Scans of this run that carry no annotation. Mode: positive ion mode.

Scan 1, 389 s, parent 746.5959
Mass	184.0741	91.8692	609.7523	448.1280	605.5426	603.5195	385.2684	210.8809	389.8732	471.3127	595.8961	130.0681	555.4046	110.0718	336.9272	435.1610	172.1105	525.2291	214.8485	273.1226	344.1759	234.0321
height	100.0	13.3	12.7	11.8	11.8	11.6	11.4	11.2	11.2	11.2	11.2	11.0	10.8	10.4	10.4	10.4	10.0	10.0	9.8	9.8	9.8	9.6

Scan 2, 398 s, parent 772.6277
Mass	184.0738	677.3031	522.2038	638.8114	508.8665	697.4672	84.0792	252.2899	522.9672	541.1012	128.9528	163.0479	343.9177	164.0088	386.8606	486.8762	521.0415	251.1451	576.7914	658.0312	772.6265	178.9845
height	100.0	14.6	14.4	13.9	13.2	13.0	12.5	12.2	12.2	12.2	12.0	12.0	12.0	11.7	11.7	11.7	11.5	11.3	11.3	11.3	11.3	11.0

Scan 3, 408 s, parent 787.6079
Mass	184.0706	605.5469	146.9846	606.5589	455.2976	380.9364	110.0739	303.1959	524.2955	348.2519	185.0781	785.5380	598.0671	341.3016	130.0613	185.1292	111.1149	421.2534	478.6865	604.5454	352.2802	553.2656
height	100.0	33.0	13.7	13.2	11.3	10.6	9.9	9.6	9.4	9.3	8.9	8.9	8.8	8.6	8.4	8.3	8.1	7.9	7.9	7.9	7.8	7.8

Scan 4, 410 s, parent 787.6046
Mass	184.0739	605.5443	606.5547	267.2706	136.0759	184.1057	332.0230	596.0760	87.0990	111.1171	318.9406	104.1291	313.2645	554.9132	359.0256	419.8025	602.4948	168.0612	208.0042	470.9765	150.9769	209.0750
height	100.0	29.7	25.8	24.7	14.1	14.1	12.7	11.9	11.6	11.6	11.4	11.2	11.0	11.0	10.4	10.4	10.4	10.2	10.2	10.2	10.0	9.8

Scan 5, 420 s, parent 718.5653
Mass	184.0699	125.0061	530.6602	718.5722	433.0488	513.0727	107.0911	676.2020	176.0658	128.8987	417.8049	706.8808	388.9476	574.8027	185.0718	133.0849	236.0131	586.6879	226.9432	288.9168	502.8532	86.0981
height	100.0	16.0	15.3	14.7	14.3	13.7	13.4	13.4	13.2	13.0	12.0	12.0	11.8	11.8	11.6	11.1	11.1	11.1	10.9	10.9	10.9	10.5

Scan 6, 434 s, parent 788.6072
Mass	184.0723	605.5469	606.5533	185.0785	603.5334	81.0771	574.5023	207.9983	788.6083	165.1616	339.2885	149.1359	162.0494	97.1072	262.9398	341.1181	604.8878	264.2663	427.6835	481.9193	220.0074	390.8080
height	100.0	22.2	17.2	11.1	11.1	9.1	8.4	8.3	8.2	8.1	8.1	7.9	7.8	7.6	7.3	7.3	7.3	7.1	7.1	7.1	7.0	7.0

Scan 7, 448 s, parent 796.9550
Mass	184.0717	366.1370	138.0595	794.6161	520.5101	205.0920	181.7773	367.1414	741.5553	185.0942	340.2869	168.0627	174.8809	718.4447	108.0540	184.1084	603.5347	584.8406	756.5260	742.6005	162.0622	368.1454
height	100.0	79.7	27.6	22.8	20.8	20.3	18.3	18.3	18.0	17.0	16.5	16.3	15.5	15.3	14.8	14.8	14.3	13.3	13.0	12.8	12.5	12.5

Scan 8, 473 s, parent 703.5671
Mass	184.0735	339.2896	279.2683	364.2630	340.2885	138.0261	265.2506	270.9851	86.0982	438.2855	269.9651	168.0664	387.2444	233.1695	284.2931	435.2527	442.0181	280.2685	393.1659	276.9405	314.2858	247.1229
height	100.0	37.2	32.2	20.3	13.9	11.4	11.4	11.2	10.6	10.1	9.9	9.8	9.5	9.1	9.1	9.1	9.1	8.5	8.3	8.2	8.2	8.0

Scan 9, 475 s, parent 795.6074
Mass	184.0733	606.5524	607.5477	366.1384	185.0762	459.2445	611.5308	79.0565	307.2977	339.2915	168.9798	204.0580	138.0587	264.2793	271.0111	603.6125	168.0661	383.2408	341.3201	532.6815	520.5337	384.0897
height	100.0	28.6	20.3	18.4	15.9	15.5	15.5	13.7	13.0	12.8	12.6	12.6	12.4	12.4	12.4	12.2	12.0	12.0	11.6	10.8	10.6	10.4

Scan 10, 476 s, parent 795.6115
Mass	184.0725	366.1301	606.5566	204.0851	339.2873	697.5184	134.9996	96.0464	184.1109	735.5361	175.0779	459.2473	589.5752	737.5702	185.0773	426.3278	598.0427	756.5258	502.3493	138.0610	186.0743	353.2968
height	100.0	23.0	19.2	19.0	15.5	14.1	12.1	10.9	9.7	9.7	9.4	9.4	9.4	9.2	8.9	8.7	8.5	8.5	8.4	8.2	8.1	8.1

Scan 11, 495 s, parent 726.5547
Mass	726.5547	339.2925	337.2789	587.5347	390.2743	724.5277	666.4767	585.5325	392.2908	338.2741	184.0723	149.0924	463.2906	587.3966	668.4861	484.2794	361.2366	306.2710	459.9379	365.2906	419.2573	670.5079
height	100.0	64.6	44.9	44.9	41.6	40.5	37.6	33.6	31.0	30.3	24.5	24.1	23.0	23.0	23.0	22.6	22.3	21.2	21.2	20.8	20.8	20.4

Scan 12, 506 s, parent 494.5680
Mass	494.5612	184.0678	226.9565	104.0073	414.2368	176.1001	261.0639	371.1837	283.1744	240.9863	391.1736	205.9421	241.1252	264.9583	436.1859	242.2780	418.4796	345.1946	258.0279	415.3096	370.1618	266.9326
height	100.0	16.9	13.6	12.9	11.2	11.0	10.8	10.8	10.5	10.1	10.1	9.6	9.1	8.9	8.9	8.7	8.7	8.2	7.7	7.0	6.8	6.6

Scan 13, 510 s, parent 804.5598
Mass	184.0728	146.9803	573.4812	801.6692	747.4978	169.1917	115.0787	283.2648	624.4881	86.1037	625.5467	338.9920	361.2739	626.5315	746.4566	398.9931	639.5656	102.9659	365.3130	603.5276	756.5490	276.9866
height	100.0	22.9	10.4	10.2	9.8	9.6	8.8	8.6	8.6	8.3	8.3	8.2	8.2	8.2	7.9	7.8	7.8	7.6	7.6	7.6	7.6	7.5

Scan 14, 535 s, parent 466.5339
Mass	466.5339	239.1535	240.2584	387.1733	204.1089	280.9507	184.8912	133.0924	184.0731	256.3127	242.2830	243.2907	90.9758	276.1830	361.1754	244.8341	106.0752	351.1365	460.0691	439.7301	177.0985	350.1649
height	100.0	11.4	10.4	10.4	10.2	10.2	10.0	9.6	9.6	9.6	9.2	9.2	8.7	8.4	8.2	8.1	7.9	7.9	6.8	6.6	6.3	5.8

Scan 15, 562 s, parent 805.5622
Mass	184.0731	146.9815	625.5131	749.5063	761.5582	603.5877	603.5417	134.0246	757.6317	226.8951	263.9431	747.5483	109.0377	185.0719	748.4962	352.9007	744.5944	575.0688	757.5551	770.8758	803.6766	651.5253
height	100.0	12.7	10.9	10.6	10.6	8.8	8.2	7.3	7.0	6.8	6.6	6.4	6.3	6.3	6.2	6.0	6.0	5.9	5.8	5.8	5.8	5.7

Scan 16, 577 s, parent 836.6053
Mass	184.0722	836.6078	766.5861	146.9820	651.5307	653.6124	768.5947	756.5529	764.5433	775.5129	193.1279	776.5965	221.0257	563.5599	834.5952	653.5450	681.4586	158.1257	446.3538	654.5662	152.0068	239.2304
height	100.0	50.0	33.5	32.9	31.0	30.1	29.7	21.5	20.9	20.6	20.3	20.3	19.6	19.6	19.6	19.3	19.3	19.0	19.0	18.7	18.0	18.0

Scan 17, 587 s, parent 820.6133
Mass	184.0724	697.4844	146.9791	820.6151	639.5654	760.5750	278.1755	732.4989	124.0853	381.1189	520.5698	175.1279	766.5870	253.1496	756.6309	759.5637	184.8913	380.3237	754.5271	86.0927	478.3213	447.2236
height	100.0	23.3	22.2	20.3	16.3	16.1	15.2	15.2	14.6	14.6	14.2	14.0	13.7	12.9	12.7	12.7	12.5	12.5	12.5	12.3	12.3	12.0

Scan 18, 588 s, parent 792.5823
Mass	184.0738	605.5502	606.5566	735.5240	185.0772	146.9810	339.2922	792.5876	733.5049	106.0549	735.5823	265.2543	604.5419	589.5604	603.5358	186.0773	341.2987	184.1028	257.2463	607.5584	119.0858	187.1091
height	100.0	29.9	22.7	16.5	15.9	8.3	7.6	7.4	6.8	6.0	5.6	5.5	5.2	5.1	5.1	4.9	4.9	4.5	3.9	3.9	3.8	3.8

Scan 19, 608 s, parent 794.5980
Mass	184.0730	340.2921	459.2533	605.5423	735.5336	607.5610	606.5450	794.5986	646.8956	738.5648	185.0790	193.9436	111.1149	462.1778	516.0032	601.5088	326.8019	621.0745	157.1224	274.0727	214.1118	603.5463
height	100.0	33.1	32.5	22.3	20.6	18.3	17.5	17.1	16.7	15.8	13.7	13.7	13.5	13.3	13.3	13.1	12.9	12.5	12.3	12.3	12.1	12.1

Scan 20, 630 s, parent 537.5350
Mass	282.2775	299.3064	537.5300	281.2974	300.3093	283.2819	135.0160	290.9005	96.9232	481.3439	125.0417	233.0177	314.3035	158.9645	296.2958	196.9816	253.2601	301.3059	521.5596	535.3418	264.0533	367.2574
height	100.0	81.1	50.4	43.0	20.9	19.7	13.1	11.1	10.6	10.4	10.3	10.1	10.0	9.8	9.7	9.5	9.4	9.4	9.2	9.1	8.9	8.9

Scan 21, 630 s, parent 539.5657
Mass	282.2774	283.2807	299.3052	281.2922	536.6112	537.6081	537.5380	135.0040	371.1574	162.9974	494.5522	310.3037	197.0430	47.0156	322.9257	148.0069	184.8853	299.3456	452.6891	226.1176	147.0154	247.9956
height	100.0	39.1	31.6	24.4	18.1	10.0	9.3	8.5	8.5	8.2	7.9	7.5	7.2	7.1	6.9	6.8	6.6	6.6	6.2	6.1	6.0	5.9

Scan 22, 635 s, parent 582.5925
Mass	282.2787	281.2968	283.2850	299.3046	255.2831	300.3069	195.9703	184.8859	210.9246	232.9056	254.2760	269.1361	103.0710	104.0075	90.9779	315.1783	441.2873	250.8936	321.0461	125.0529	234.0295	218.9170
height	100.0	23.1	22.9	21.7	14.8	14.5	12.8	11.8	11.8	11.5	11.5	11.3	10.9	10.8	10.4	9.9	9.9	9.8	9.6	9.4	9.4	8.9

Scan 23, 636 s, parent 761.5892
Mass	184.0736	185.0747	186.0745	146.9847	587.5551	143.0121	147.9706	181.1132	346.9810	515.0244	429.9396	159.1524	377.1980	352.8899	714.9747	728.5933	197.1127	440.9542	294.2905	137.1307	226.9492	244.0512
height	100.0	16.6	8.1	6.3	6.1	5.5	5.4	5.3	5.1	5.1	5.0	4.9	4.8	4.7	4.7	4.7	4.7	4.6	4.5	4.4	4.4	4.4

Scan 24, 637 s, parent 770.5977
Mass	184.0735	709.5184	146.9784	185.0762	770.5987	711.5115	194.9988	288.2010	216.9209	196.8560	230.1347	229.1527	79.0742	560.5115	453.6918	453.8908	131.0745	168.9850	463.2131	164.0036	439.0139	86.0963
height	100.0	22.0	20.7	18.0	17.8	16.3	16.1	14.7	14.5	13.2	13.2	12.5	12.3	11.8	11.6	11.6	11.3	11.3	11.1	10.7	10.7	10.5

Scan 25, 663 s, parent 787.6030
Mass	184.0747	185.0767	725.4973	467.9456	643.5202	86.0966	329.1613	352.7975	314.9566	327.7815	183.9067	156.1851	125.0176	398.8793	290.9385	299.9623	402.7556	786.0258	207.9933	194.9701	284.9041	419.2744
height	100.0	16.4	14.9	12.2	12.2	11.9	11.5	11.5	10.9	10.9	10.7	10.4	10.2	10.2	10.0	10.0	10.0	10.0	9.9	9.7	9.7	9.7

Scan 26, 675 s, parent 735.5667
Mass	184.0724	185.0787	237.0217	188.9188	133.1077	358.0578	226.9512	90.9758	396.9188	176.0683	391.8892	668.5057	216.9228	242.2871	328.9905	468.9290	217.8043	212.0950	356.7613	138.9054	385.2552	298.9684
height	100.0	22.9	15.9	15.3	13.5	13.5	13.0	12.9	12.9	12.6	12.6	11.8	11.6	11.6	11.6	11.4	11.2	11.0	11.0	10.8	10.8	10.6

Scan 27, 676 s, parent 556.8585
Mass	303.0160	435.1901	255.2795	300.8054	250.8775	269.3185	158.9618	133.0871	333.1793	354.2316	553.6306	158.0134	264.0789	428.2305	87.9749	187.0302	253.9314	372.8209	180.1006	365.1267	140.9112	135.0020
height	100.0	92.2	90.9	88.3	85.7	85.7	84.4	83.1	79.2	79.2	79.2	77.9	75.3	75.3	74.0	74.0	74.0	72.7	71.4	71.4	70.1	68.8

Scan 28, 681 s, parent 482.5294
Mass	480.5123	482.5254	337.1051	218.9152	255.2831	229.2342	256.2657	104.0096	82.9459	282.2824	120.0097	254.2826	134.0201	184.8954	285.3000	345.2285	109.1023	176.0687	228.2365	465.2754	296.1490	465.5172
height	100.0	18.0	15.0	14.5	14.2	13.3	13.3	11.1	10.5	9.9	9.7	9.7	9.4	9.3	9.0	9.0	8.8	8.8	8.5	8.5	8.4	8.4

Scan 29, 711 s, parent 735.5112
Mass	184.0733	667.5205	668.5252	185.0769	86.0925	226.9487	184.1027	325.1902	176.0708	410.8568	669.5296	230.1343	318.2801	320.8671	528.6693	160.0412	87.0432	161.1092	417.0489	234.0440	437.0909	255.9689
height	100.0	40.0	35.0	22.7	21.7	20.9	16.0	15.0	14.8	14.3	14.3	13.7	13.5	12.5	12.3	12.1	11.9	11.9	11.9	11.7	11.7	11.5

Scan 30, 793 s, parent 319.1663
Mass	319.1661	236.1062	278.1372	237.1111	262.1089	202.1287	222.0940	107.0623	252.1764	238.1027	131.0608	174.1009	277.1918	211.0975	220.0900	170.0850	159.0922	240.2894	279.1462	138.0564	205.1070	199.1132
height	100.0	28.5	21.9	19.3	15.6	12.9	12.5	12.2	11.7	11.5	10.7	10.7	10.7	10.5	10.5	10.4	10.2	10.0	9.9	9.7	9.7	9.4

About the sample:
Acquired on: maXis
Run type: blank
Method: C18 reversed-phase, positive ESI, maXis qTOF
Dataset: Cross Sectional CF Sputum Samples
